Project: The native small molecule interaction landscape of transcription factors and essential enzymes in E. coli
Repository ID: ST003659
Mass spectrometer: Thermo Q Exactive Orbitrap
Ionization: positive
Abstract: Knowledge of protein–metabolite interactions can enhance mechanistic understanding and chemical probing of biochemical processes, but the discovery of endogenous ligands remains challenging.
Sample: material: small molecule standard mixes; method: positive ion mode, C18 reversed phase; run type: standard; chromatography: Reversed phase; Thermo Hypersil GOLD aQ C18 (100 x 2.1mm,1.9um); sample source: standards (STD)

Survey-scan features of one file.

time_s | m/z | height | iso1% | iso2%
31 | 259.958 | 6.7e5 | - | -
31 | 174.495 | 6.7e5 | - | -
31 | 252.965 | 6.6e5 | 9 | -
31 | 223.943 | 6.5e5 | - | -
31 | 259.983 | 5.6e5 | - | -
31 | 212.970 | 5.4e5 | - | -
31 | 212.955 | 5.2e5 | - | -
31 | 167.954 | 4.8e5 | - | -
31 | 192.962 | 4.7e5 | - | -
31 | 299.959 | 4.6e5 | - | -
31 | 244.936 | 4.6e5 | - | -
31 | 210.954 | 4.4e5 | - | -
31 | 154.993 | 4.1e5 | 19 | -
31 | 234.980 | 4.0e5 | - | -
31 | 197.947 | 4.0e5 | - | -
31 | 262.952 | 3.9e5 | - | -
31 | 179.954 | 3.9e5 | - | -
31 | 240.965 | 3.9e5 | - | -
31 | 239.957 | 3.7e5 | - | -
31 | 384.970 | 3.7e5 | - | -
31 | 373.020 | 3.7e5 | - | -
31 | 223.962 | 3.5e5 | - | -
31 | 241.973 | 3.3e5 | - | -
31 | 174.951 | 3.2e5 | - | -
31 | 155.991 | 2.9e5 | - | -
31 | 270.967 | 2.8e5 | - | -
31 | 214.970 | 2.7e5 | - | -
31 | 218.013 | 2.7e5 | - | -
31 | 266.964 | 2.7e5 | - | -
31 | 387.903 | 2.6e5 | - | -
31 | 164.967 | 2.6e5 | - | -
31 | 295.969 | 2.6e5 | - | -
31 | 184.995 | 2.6e5 | - | -
31 | 190.946 | 2.5e5 | - | -
31 | 425.992 | 2.5e5 | - | -
31 | 455.953 | 2.5e5 | - | -
31 | 236.972 | 2.4e5 | - | -
31 | 277.949 | 2.4e5 | - | -
31 | 168.961 | 2.3e5 | - | -
31 | 271.965 | 2.3e5 | - | -
31 | 227.957 | 2.3e5 | - | -
31 | 152.057 | 2.2e5 | - | -
31 | 245.934 | 2.2e5 | - | -
32 | 298.114 | 4.4e6 | - | -
32 | 166.072 | 2.9e6 | - | -
32 | 294.991 | 1.4e6 | - | -
32 | 205.970 | 8.9e5 | - | -
32 | 402.126 | 6.0e5 | - | -
32 | 298.962 | 5.7e5 | - | -
32 | 221.006 | 4.3e5 | - | -
32 | 153.512 | 3.9e5 | - | -
32 | 163.043 | 3.3e5 | - | -
32 | 254.981 | 3.2e5 | - | -
32 | 296.987 | 2.9e5 | - | -
32 | 368.903 | 2.9e5 | 24 | -
32 | 323.945 | 2.8e5 | 36 | -
32 | 285.982 | 2.8e5 | - | -
32 | 160.497 | 2.7e5 | - | -
32 | 336.876 | 2.5e5 | - | -
32 | 390.041 | 2.2e5 | - | -
32 | 214.950 | 2.2e5 | - | -
33 | 231.030 | 7.2e5 | - | -
33 | 302.014 | 2.8e5 | - | -
34 | 170.081 | 2.1e7 | 8 | 1
34 | 339.997 | 4.6e6 | 11 | 7
34 | 240.987 | 2.8e6 | 6 | 9
34 | 255.963 | 1.8e6 | - | -
34 | 152.071 | 1.2e6 | 10 | -
34 | 333.986 | 9.7e5 | - | -
34 | 261.983 | 9.0e5 | - | -
34 | 225.010 | 8.4e5 | 12 | 16
34 | 268.043 | 7.8e5 | - | -
34 | 222.037 | 2.9e5 | - | -
34 | 338.001 | 2.8e5 | - | -
34 | 319.001 | 2.8e5 | - | -
35 | 178.946 | 1.7e7 | 3 | 4
35 | 209.964 | 2.9e6 | 3 | 4
35 | 402.890 | 1.4e6 | 13 | -
35 | 307.988 | 1.2e6 | - | -
35 | 229.975 | 1.2e6 | 7 | -
35 | 237.960 | 1.2e6 | - | -
35 | 194.990 | 1.1e6 | 4 | 4
35 | 176.951 | 1.0e6 | - | -
35 | 177.949 | 5.0e5 | - | -
35 | 179.946 | 3.5e5 | - | -
35 | 279.994 | 3.5e5 | - | -
35 | 313.884 | 3.2e5 | - | -
35 | 157.011 | 2.9e5 | - | -
35 | 342.887 | 2.5e5 | - | -
36 | 196.957 | 4.5e6 | 3 | 5
36 | 166.995 | 2.0e6 | 4 | 9
36 | 284.930 | 1.6e6 | 4 | 11
36 | 324.876 | 1.5e6 | 8 | 4
36 | 162.974 | 1.1e6 | - | -
36 | 219.016 | 5.1e5 | - | -
36 | 173.961 | 2.4e5 | - | -
37 | 439.029 | 6.3e5 | 18 | -
37 | 194.961 | 3.0e5 | - | -
37 | 234.989 | 2.3e5 | - | -
38 | 254.125 | 8.2e6 | 11 | -
38 | 171.027 | 6.8e5 | - | -
38 | 329.007 | 6.7e5 | - | -
38 | 361.015 | 4.1e5 | - | -
38 | 210.972 | 2.8e5 | - | -
38 | 238.975 | 2.2e5 | - | -
39 | 284.099 | 6.2e6 | 11 | 1
39 | 152.057 | 2.4e6 | 6 | -
39 | 328.981 | 3.4e5 | - | -
39 | 250.967 | 2.5e5 | - | -
39 | 462.038 | 2.3e5 | - | -
40 | 218.959 | 5.8e5 | - | -
40 | 180.984 | 3.3e5 | - | -
40 | 384.024 | 3.3e5 | - | -
41 | 185.006 | 4.3e5 | - | -
42 | 198.980 | 4.0e5 | - | -
43 | 226.975 | 5.6e5 | - | -
43 | 264.873 | 4.5e5 | - | -
43 | 276.994 | 2.8e5 | - | -
43 | 216.991 | 2.2e5 | - | -
44 | 224.927 | 4.7e5 | - | -
47 | 359.017 | 1.5e6 | 13 | 7
47 | 259.093 | 5.9e5 | 10 | -
47 | 331.023 | 5.3e5 | 11 | -
47 | 391.026 | 4.9e5 | 16 | -
47 | 313.012 | 3.0e5 | - | -
47 | 343.045 | 2.9e5 | - | -
47 | 329.056 | 2.5e5 | - | -
47 | 252.991 | 2.4e5 | - | -
47 | 348.989 | 2.3e5 | - | -
47 | 358.010 | 2.3e5 | - | -
52 | 282.115 | 3.5e6 | 27 | -
52 | 239.103 | 2.4e6 | 13 | -
52 | 563.222 | 1.6e6 | 28 | 8
52 | 283.112 | 2.6e5 | 33 | -
54 | 191.972 | 1.1e6 | - | -
54 | 282.884 | 3.1e5 | - | -
54 | 163.977 | 3.0e5 | - | -
54 | 238.943 | 2.6e5 | - | -
56 | 209.092 | 8.2e5 | 11 | -
56 | 192.066 | 3.7e5 | - | -
58 | 268.974 | 4.2e5 | 9 | -
68 | 166.086 | 2.8e6 | 10 | -
69 | 154.061 | 1.4e6 | 7 | -
69 | 286.104 | 1.3e6 | 12 | 2
69 | 189.001 | 3.7e5 | - | -
69 | 159.013 | 2.6e5 | - | -
70 | 329.324 | 2.9e5 | - | -
73 | 203.016 | 3.7e5 | - | -
78 | 258.990 | 3.8e5 | 9 | 10
78 | 247.040 | 3.1e5 | 9 | 15
89 | 189.124 | 5.9e6 | 9 | 1
89 | 171.113 | 2.4e5 | 10 | -
103 | 456.163 | 6.1e5 | 22 | -
109 | 294.920 | 2.5e5 | - | -
119 | 222.062 | 4.1e5 | 9 | 9
120 | 474.174 | 2.6e6 | 22 | 3
120 | 327.120 | 5.5e5 | 15 | -
120 | 528.093 | 3.5e5 | 24 | 12
127 | 165.055 | 1.1e6 | 10 | -
127 | 264.980 | 8.4e5 | 10 | 8
130 | 295.094 | 1.9e6 | 15 | 1
130 | 442.147 | 4.3e5 | 20 | -
130 | 313.105 | 2.7e5 | 14 | -
132 | 459.093 | 5.8e5 | 24 | 4
132 | 289.071 | 3.0e5 | 15 | -
132 | 559.018 | 2.6e5 | 28 | 6
137 | 194.081 | 1.9e6 | 12 | -
137 | 294.006 | 1.1e6 | 13 | -
137 | 247.027 | 4.7e5 | 6 | 9
137 | 233.011 | 3.6e5 | - | -
137 | 268.076 | 3.5e5 | 13 | 10
137 | 261.006 | 3.2e5 | - | -
137 | 408.075 | 2.4e5 | - | -
137 | 231.045 | 2.4e5 | - | -
143 | 249.124 | 2.5e5 | 14 | -
145 | 355.098 | 1.7e6 | 19 | 44
147 | 423.093 | 2.6e6 | 21 | 4
147 | 405.082 | 4.3e5 | 22 | -
149 | 266.995 | 1.7e6 | 11 | 3
149 | 239.000 | 6.6e5 | 9 | 29
149 | 387.053 | 5.5e5 | - | -
149 | 259.076 | 3.9e5 | 11 | 16
149 | 287.071 | 2.7e5 | 15 | -
152 | 377.146 | 2.4e7 | 18 | 2
152 | 431.065 | 2.3e6 | 19 | 8
152 | 399.128 | 5.2e5 | 17 | -
152 | 403.142 | 3.3e5 | 16 | -
152 | 447.109 | 2.7e5 | 20 | -
156 | 249.124 | 3.4e5 | 15 | -
164 | 265.016 | 1.3e6 | 12 | -
167 | 265.119 | 2.2e5 | - | -
169 | 162.055 | 2.1e6 | 10 | 1
169 | 176.071 | 4.8e5 | 10 | -
169 | 266.011 | 4.4e5 | 10 | 9
169 | 254.060 | 3.0e5 | 13 | -
169 | 453.344 | 2.9e5 | 25 | -
169 | 261.980 | 2.8e5 | - | -
169 | 248.001 | 2.2e5 | 15 | -
170 | 448.095 | 2.3e5 | 22 | -
171 | 233.128 | 7.8e7 | 14 | 1
